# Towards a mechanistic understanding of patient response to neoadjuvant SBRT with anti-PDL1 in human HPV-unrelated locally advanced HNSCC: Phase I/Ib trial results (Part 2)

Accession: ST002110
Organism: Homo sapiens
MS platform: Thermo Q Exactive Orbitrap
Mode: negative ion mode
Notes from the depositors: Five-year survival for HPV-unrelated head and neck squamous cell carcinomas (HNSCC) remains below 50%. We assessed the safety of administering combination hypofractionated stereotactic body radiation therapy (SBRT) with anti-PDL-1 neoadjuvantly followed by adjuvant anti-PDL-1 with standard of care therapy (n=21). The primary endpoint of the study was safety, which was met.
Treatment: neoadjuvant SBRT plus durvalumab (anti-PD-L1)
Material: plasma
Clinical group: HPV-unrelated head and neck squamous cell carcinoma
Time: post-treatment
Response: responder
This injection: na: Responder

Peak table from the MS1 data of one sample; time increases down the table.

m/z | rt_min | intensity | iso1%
165.836 | 1.51 | 1.4e4 | -
150.888 | 1.51 | 8.8e3 | -
426.022 | 1.51 | 5.7e3 | -
188.932 | 1.54 | 6.5e3 | -
141.066 | 1.54 | 4.8e3 | -
195.810 | 1.55 | 1.1e5 | -
199.804 | 1.55 | 6.9e4 | -
260.023 | 1.55 | 1.1e4 | -
193.815 | 1.55 | 8.1e3 | -
171.955 | 1.55 | 7.0e3 | -
212.849 | 1.55 | 6.5e3 | -
125.023 | 1.55 | 5.3e3 | -
146.071 | 1.55 | 5.2e3 | -
177.041 | 1.55 | 5.0e3 | -
116.070 | 1.55 | 4.9e3 | -
128.899 | 1.55 | 4.7e3 | -
142.995 | 1.55 | 4.6e3 | -
177.077 | 1.55 | 4.6e3 | -
238.954 | 1.55 | 4.1e3 | -
104.010 | 1.56 | 7.6e3 | -
126.038 | 1.56 | 4.2e3 | -
131.035 | 1.56 | 9.9e3 | -
166.899 | 1.56 | 5.5e3 | -
134.024 | 1.56 | 4.1e3 | -
90.018 | 1.57 | 3.1e4 | -
232.997 | 1.57 | 6.0e3 | -
110.974 | 1.57 | 5.0e3 | -
193.854 | 1.57 | 4.6e3 | -
76.986 | 1.58 | 3.3e4 | -
93.027 | 1.58 | 9.6e3 | -
203.947 | 1.58 | 5.2e3 | -
112.050 | 1.58 | 5.2e3 | -
180.041 | 1.58 | 5.1e3 | -
177.844 | 1.59 | 1.0e4 | -
243.909 | 1.60 | 1.1e4 | -
118.898 | 1.60 | 6.1e3 | -
213.113 | 1.60 | 5.4e3 | -
176.046 | 1.61 | 6.5e3 | -
88.039 | 1.61 | 5.6e3 | -
172.976 | 1.61 | 4.6e3 | -
91.029 | 1.62 | 1.1e5 | -
103.002 | 1.62 | 3.9e4 | -
178.858 | 1.62 | 5.9e3 | -
212.932 | 1.62 | 5.6e3 | -
147.066 | 1.62 | 8.9e3 | -
185.154 | 1.62 | 5.8e3 | -
199.170 | 1.62 | 5.0e3 | -
131.035 | 1.65 | 1.1e4 | -
159.030 | 1.65 | 8.3e3 | -
124.998 | 1.65 | 7.8e3 | -
218.950 | 1.65 | 7.8e3 | -
86.006 | 1.65 | 5.5e3 | -
167.056 | 1.65 | 5.1e3 | -
280.989 | 1.66 | 7.8e3 | -
88.987 | 1.67 | 7.0e4 | -
119.946 | 1.67 | 8.9e3 | -
280.920 | 1.67 | 6.1e3 | -
109.014 | 1.67 | 5.0e3 | -
126.864 | 1.67 | 4.0e3 | -
248.960 | 1.68 | 5.9e3 | -
204.919 | 1.69 | 5.2e3 | -
142.995 | 1.71 | 9.1e3 | -
88.987 | 1.72 | 8.6e4 | -
100.003 | 1.72 | 6.9e4 | -
74.023 | 1.72 | 6.6e4 | -
88.003 | 1.72 | 6.5e4 | -
116.034 | 1.72 | 3.8e4 | -
129.029 | 1.72 | 3.0e4 | -
73.039 | 1.72 | 1.9e4 | -
180.972 | 1.72 | 1.6e4 | -
310.931 | 1.72 | 1.6e4 | -
207.941 | 1.72 | 1.2e4 | -
155.864 | 1.72 | 1.1e4 | -
84.021 | 1.72 | 1.0e4 | -
246.886 | 1.72 | 6.7e3 | -
171.001 | 1.72 | 6.7e3 | -
86.023 | 1.72 | 1.4e5 | -
115.919 | 1.72 | 1.1e5 | -
125.034 | 1.72 | 9.2e4 | -
101.034 | 1.72 | 3.4e4 | -
152.045 | 1.72 | 3.4e4 | -
127.013 | 1.72 | 2.5e4 | -
128.958 | 1.72 | 2.3e4 | -
130.086 | 1.72 | 2.1e4 | -
333.040 | 1.73 | 1.5e5 | -
198.839 | 1.73 | 1.3e5 | -
116.049 | 1.73 | 1.2e5 | -
107.024 | 1.73 | 1.1e5 | -
261.041 | 1.73 | 9.5e4 | -
144.922 | 1.73 | 8.7e4 | -
415.092 | 1.73 | 7.6e4 | -
131.070 | 1.73 | 6.3e4 | -
140.045 | 1.73 | 6.3e4 | -
117.927 | 1.73 | 6.2e4 | -
164.071 | 1.73 | 5.6e4 | -
99.924 | 1.73 | 5.5e4 | -
137.034 | 1.73 | 5.3e4 | -
72.008 | 1.73 | 5.2e4 | -
98.035 | 1.73 | 5.1e4 | -
193.910 | 1.73 | 4.1e4 | -
87.018 | 1.73 | 3.2e4 | -
201.077 | 1.73 | 3.0e4 | -
171.138 | 1.73 | 2.8e4 | -
231.937 | 1.73 | 2.8e4 | -
244.931 | 1.73 | 2.7e4 | -
155.045 | 1.73 | 2.7e4 | -
112.039 | 1.73 | 2.6e4 | -
146.035 | 1.73 | 2.5e4 | -
126.030 | 1.73 | 2.5e4 | -
149.046 | 1.73 | 2.5e4 | -
145.061 | 1.73 | 2.1e4 | -
81.044 | 1.73 | 1.9e4 | -
163.039 | 1.73 | 1.6e4 | -
141.054 | 1.73 | 1.5e4 | -
112.014 | 1.73 | 1.4e4 | -
137.023 | 1.74 | 2.0e5 | -
206.942 | 1.74 | 1.7e5 | -
257.139 | 1.74 | 1.6e5 | -
69.008 | 1.74 | 1.5e5 | -
200.128 | 1.74 | 1.3e5 | -
259.155 | 1.74 | 1.2e5 | -
229.108 | 1.74 | 1.1e5 | -
100.932 | 1.74 | 9.3e4 | -
232.059 | 1.74 | 9.1e4 | -
142.065 | 1.74 | 8.5e4 | -
343.995 | 1.74 | 8.2e4 | -
157.122 | 1.74 | 8.1e4 | -
197.081 | 1.74 | 7.7e4 | -
130.065 | 1.74 | 6.9e4 | -
114.018 | 1.74 | 5.4e4 | -
247.119 | 1.74 | 5.3e4 | -
204.066 | 1.74 | 5.1e4 | -
242.140 | 1.74 | 5.1e4 | -
253.106 | 1.74 | 5.0e4 | -
91.002 | 1.74 | 4.9e4 | -
101.059 | 1.74 | 4.9e4 | -
259.119 | 1.74 | 4.7e4 | -
65.997 | 1.74 | 4.5e4 | -
227.092 | 1.74 | 4.4e4 | -
100.039 | 1.74 | 4.2e4 | -
141.091 | 1.74 | 4.0e4 | -
160.934 | 1.74 | 3.9e4 | -
171.946 | 1.74 | 3.9e4 | -
166.061 | 1.74 | 3.5e4 | -
139.050 | 1.74 | 3.3e4 | -
183.065 | 1.74 | 3.2e4 | -
85.028 | 1.74 | 3.0e4 | -
257.103 | 1.74 | 3.0e4 | -
71.047 | 1.74 | 2.9e4 | -
144.044 | 1.74 | 2.8e4 | -
122.023 | 1.74 | 2.7e4 | -
156.066 | 1.74 | 2.7e4 | -
142.050 | 1.74 | 2.5e4 | -
87.044 | 1.74 | 2.4e4 | -
113.988 | 1.74 | 2.3e4 | -
134.024 | 1.74 | 2.3e4 | -
315.145 | 1.74 | 2.2e4 | -
143.045 | 1.74 | 2.2e4 | -
151.050 | 1.74 | 2.2e4 | -
110.043 | 1.74 | 2.1e4 | -
237.076 | 1.74 | 2.1e4 | -
84.019 | 1.74 | 1.8e4 | -
343.138 | 1.74 | 1.8e4 | -
161.046 | 1.74 | 1.8e4 | -
111.055 | 1.74 | 1.8e4 | -
124.039 | 1.74 | 1.7e4 | -
149.060 | 1.74 | 1.5e4 | -
202.073 | 1.74 | 1.4e4 | -
262.620 | 1.74 | 1.5e5 | 31
143.070 | 1.74 | 1.4e5 | -
319.663 | 1.74 | 1.0e5 | -
310.658 | 1.74 | 1.0e5 | 41
127.039 | 1.74 | 9.9e4 | -
171.047 | 1.74 | 8.0e4 | -
185.081 | 1.74 | 8.0e4 | -
367.098 | 1.74 | 7.7e4 | -
186.113 | 1.74 | 7.5e4 | -
539.250 | 1.74 | 6.2e4 | -
315.085 | 1.74 | 5.9e4 | -
183.102 | 1.74 | 5.4e4 | -
276.618 | 1.74 | 5.1e4 | -
255.233 | 1.74 | 4.7e4 | -
285.134 | 1.74 | 3.4e4 | -
327.145 | 1.74 | 3.2e4 | -
186.055 | 1.74 | 2.9e4 | -
92.973 | 1.74 | 2.8e4 | -
179.056 | 1.74 | 2.4e4 | -
127.075 | 1.74 | 1.8e4 | -
134.071 | 1.74 | 1.7e4 | -
195.102 | 1.74 | 1.6e4 | -
67.029 | 1.74 | 1.5e4 | -
171.019 | 1.74 | 1.4e4 | -
178.066 | 1.75 | 1.9e5 | -
190.948 | 1.75 | 1.3e5 | -
385.169 | 1.75 | 1.0e5 | -
303.145 | 1.75 | 9.2e4 | -
336.657 | 1.75 | 7.1e4 | -
302.660 | 1.75 | 6.4e4 | -
144.961 | 1.75 | 5.0e4 | -
609.312 | 1.75 | 4.3e4 | -
344.156 | 1.75 | 4.2e4 | -
297.134 | 1.75 | 3.0e4 | -
188.006 | 1.75 | 1.9e5 | -
79.955 | 1.75 | 1.8e5 | -
528.263 | 1.75 | 1.5e5 | 36
242.943 | 1.75 | 1.5e5 | -
304.153 | 1.75 | 1.4e5 | -
178.948 | 1.75 | 1.2e5 | -
166.923 | 1.75 | 9.2e4 | -
258.171 | 1.75 | 8.0e4 | -
279.614 | 1.75 | 8.0e4 | -
288.620 | 1.75 | 7.7e4 | -
303.668 | 1.75 | 5.7e4 | -
143.107 | 1.75 | 5.4e4 | -
218.982 | 1.75 | 4.4e4 | -
248.973 | 1.75 | 4.0e4 | -
178.942 | 1.75 | 3.8e4 | -
240.911 | 1.75 | 3.6e4 | -
125.096 | 1.75 | 2.9e4 | -
182.009 | 1.75 | 2.8e4 | -
192.964 | 1.75 | 2.8e4 | -
123.044 | 1.75 | 2.7e4 | -
148.918 | 1.75 | 2.5e4 | -
304.914 | 1.76 | 1.6e5 | -
495.036 | 1.76 | 1.5e5 | 26
185.074 | 1.76 | 1.4e5 | -
541.266 | 1.76 | 1.3e5 | 22
204.943 | 1.76 | 8.7e4 | -
193.926 | 1.76 | 7.6e4 | -
160.953 | 1.76 | 7.0e4 | -
318.929 | 1.76 | 6.5e4 | -
583.256 | 1.76 | 6.2e4 | -
320.886 | 1.76 | 5.3e4 | -
155.070 | 1.76 | 5.3e4 | -
192.928 | 1.76 | 5.1e4 | -
510.253 | 1.76 | 4.4e4 | -
317.160 | 1.76 | 4.3e4 | -
275.150 | 1.76 | 4.0e4 | -
241.107 | 1.76 | 3.9e4 | -
387.185 | 1.76 | 3.5e4 | -
160.938 | 1.76 | 3.3e4 | -
147.920 | 1.76 | 3.3e4 | -
217.002 | 1.76 | 3.2e4 | -
207.065 | 1.76 | 2.7e4 | -
113.023 | 1.76 | 2.7e4 | -
218.959 | 1.76 | 2.6e4 | -
163.951 | 1.76 | 2.4e4 | -
194.924 | 1.76 | 2.2e4 | -
145.941 | 1.76 | 1.9e4 | -
192.082 | 1.77 | 1.2e5 | -
172.993 | 1.77 | 1.1e5 | -
199.097 | 1.77 | 9.9e4 | -
169.086 | 1.77 | 7.9e4 | -
429.069 | 1.77 | 6.7e4 | -
153.091 | 1.77 | 6.6e4 | -
283.119 | 1.77 | 5.2e4 | -
287.150 | 1.77 | 5.1e4 | -
129.091 | 1.77 | 4.1e4 | -
353.050 | 1.77 | 3.3e4 | -
217.144 | 1.77 | 3.2e4 | -
241.057 | 1.77 | 3.0e4 | -
155.107 | 1.77 | 2.9e4 | -
365.162 | 1.77 | 2.6e4 | -
301.166 | 1.77 | 2.4e4 | -
289.165 | 1.77 | 1.9e5 | -
613.359 | 1.77 | 1.2e5 | -
271.155 | 1.77 | 9.7e4 | -
315.076 | 1.77 | 7.1e4 | -
351.052 | 1.77 | 7.0e4 | -
145.086 | 1.77 | 5.7e4 | -
379.054 | 1.77 | 4.7e4 | -
199.090 | 1.77 | 3.9e4 | -
201.022 | 1.78 | 1.9e5 | -
375.097 | 1.78 | 1.0e5 | -
328.162 | 1.78 | 1.0e5 | -
334.047 | 1.78 | 9.2e4 | -
244.985 | 1.78 | 6.0e4 | -
369.174 | 1.78 | 1.9e5 | -
413.200 | 1.78 | 1.5e5 | -
230.832 | 1.78 | 1.1e5 | -
103.074 | 1.78 | 8.1e4 | -
212.128 | 1.78 | 7.6e4 | -
537.178 | 1.78 | 6.7e4 | -
231.413 | 1.78 | 6.1e4 | -
345.104 | 1.78 | 6.1e4 | -
749.305 | 1.78 | 6.0e4 | -
301.096 | 1.78 | 4.0e4 | -
469.228 | 1.78 | 3.8e4 | -
325.166 | 1.78 | 3.3e4 | -
239.128 | 1.78 | 3.1e4 | -
321.019 | 1.78 | 2.9e4 | -
531.229 | 1.78 | 2.8e4 | -
355.029 | 1.78 | 2.6e4 | -
139.075 | 1.78 | 2.5e4 | -
73.028 | 1.78 | 2.4e4 | -
275.131 | 1.79 | 1.9e5 | -
160.841 | 1.79 | 1.8e5 | -
443.156 | 1.79 | 1.8e5 | -
162.838 | 1.79 | 1.7e5 | -
277.129 | 1.79 | 1.5e5 | -
549.186 | 1.79 | 1.5e5 | 36
101.059 | 1.79 | 1.4e5 | -
213.113 | 1.79 | 1.3e5 | -
175.079 | 1.79 | 1.2e5 | -
517.174 | 1.79 | 8.4e4 | -
132.867 | 1.79 | 8.1e4 | -
717.355 | 1.79 | 7.2e4 | -
446.290 | 1.79 | 7.0e4 | -
276.054 | 1.79 | 6.9e4 | -
345.155 | 1.79 | 6.9e4 | -
539.249 | 1.79 | 6.8e4 | -
353.032 | 1.79 | 6.4e4 | -
195.066 | 1.79 | 6.4e4 | -
196.842 | 1.79 | 6.4e4 | -
157.068 | 1.79 | 6.1e4 | -
211.097 | 1.79 | 5.8e4 | -
269.139 | 1.79 | 5.6e4 | -
313.127 | 1.79 | 5.4e4 | -
752.304 | 1.79 | 5.3e4 | -
134.864 | 1.79 | 5.1e4 | -
123.901 | 1.79 | 4.6e4 | -
316.101 | 1.79 | 4.6e4 | -
179.070 | 1.79 | 4.4e4 | -
567.316 | 1.79 | 4.3e4 | -
198.839 | 1.79 | 4.0e4 | -
520.171 | 1.79 | 3.9e4 | -
141.016 | 1.79 | 3.7e4 | -
531.176 | 1.79 | 3.6e4 | -
110.023 | 1.79 | 3.3e4 | -
754.487 | 1.79 | 2.8e4 | -
166.061 | 1.79 | 2.8e4 | -
115.005 | 1.79 | 2.5e4 | -
161.063 | 1.79 | 2.5e4 | -
136.039 | 1.79 | 2.3e4 | -
201.113 | 1.79 | 1.6e5 | -
94.028 | 1.79 | 2.8e4 | -
114.933 | 1.79 | 2.4e4 | -
248.080 | 1.81 | 1.6e5 | 29
363.061 | 1.81 | 8.1e4 | -
209.085 | 1.81 | 4.6e4 | -
377.021 | 1.81 | 4.1e4 | -
180.102 | 1.81 | 3.6e4 | -
302.073 | 1.81 | 2.3e4 | -
226.145 | 1.81 | 1.4e4 | -
345.050 | 1.81 | 1.4e5 | 16
146.024 | 1.81 | 5.9e4 | -
300.044 | 1.81 | 5.9e4 | -
223.097 | 1.81 | 5.3e4 | -
149.936 | 1.81 | 4.8e4 | -
164.835 | 1.81 | 4.4e4 | -
93.000 | 1.81 | 4.3e4 | -
255.822 | 1.81 | 4.3e4 | 68
225.113 | 1.81 | 4.2e4 | -
301.041 | 1.81 | 4.0e4 | -
581.245 | 1.81 | 3.6e4 | -
71.012 | 1.81 | 3.3e4 | -
236.979 | 1.81 | 3.0e4 | -
343.140 | 1.81 | 2.8e4 | -
166.923 | 1.81 | 2.7e4 | -
297.134 | 1.81 | 2.6e4 | -
611.380 | 1.81 | 2.6e4 | -
339.002 | 1.81 | 2.5e4 | -
168.102 | 1.81 | 2.5e4 | -
307.052 | 1.81 | 2.2e4 | -
248.973 | 1.81 | 2.0e4 | -
217.144 | 1.81 | 1.9e4 | -
176.959 | 1.81 | 1.8e4 | -
99.924 | 1.81 | 1.8e4 | -
342.000 | 1.81 | 1.8e4 | -
92.927 | 1.81 | 1.8e4 | -
621.238 | 1.81 | 1.8e4 | -
313.166 | 1.81 | 1.6e4 | -
94.924 | 1.81 | 1.4e4 | -
329.110 | 1.81 | 1.4e4 | -
165.055 | 1.81 | 1.4e4 | -
222.120 | 1.81 | 1.3e4 | -
135.970 | 1.81 | 1.2e4 | -
199.804 | 1.82 | 1.9e5 | -
399.919 | 1.82 | 1.8e5 | -
401.916 | 1.82 | 1.7e5 | 15
397.205 | 1.82 | 1.2e5 | -
221.067 | 1.82 | 1.1e5 | -
343.213 | 1.82 | 1.0e5 | 19
443.123 | 1.82 | 9.0e4 | 18
427.216 | 1.82 | 6.9e4 | -
443.141 | 1.82 | 3.3e4 | -
315.145 | 1.82 | 2.6e4 | -
433.095 | 1.82 | 2.5e4 | -
565.334 | 1.82 | 2.3e4 | -
193.086 | 1.82 | 2.0e4 | -
283.155 | 1.82 | 2.0e4 | -
417.130 | 1.82 | 2.0e4 | -
181.086 | 1.82 | 1.9e4 | -
193.815 | 1.82 | 1.9e4 | -
76.968 | 1.82 | 1.8e4 | -
427.146 | 1.82 | 1.7e4 | -
104.952 | 1.82 | 1.6e4 | -
757.296 | 1.82 | 1.5e4 | -
461.096 | 1.82 | 1.3e4 | -
167.107 | 1.82 | 1.3e4 | -
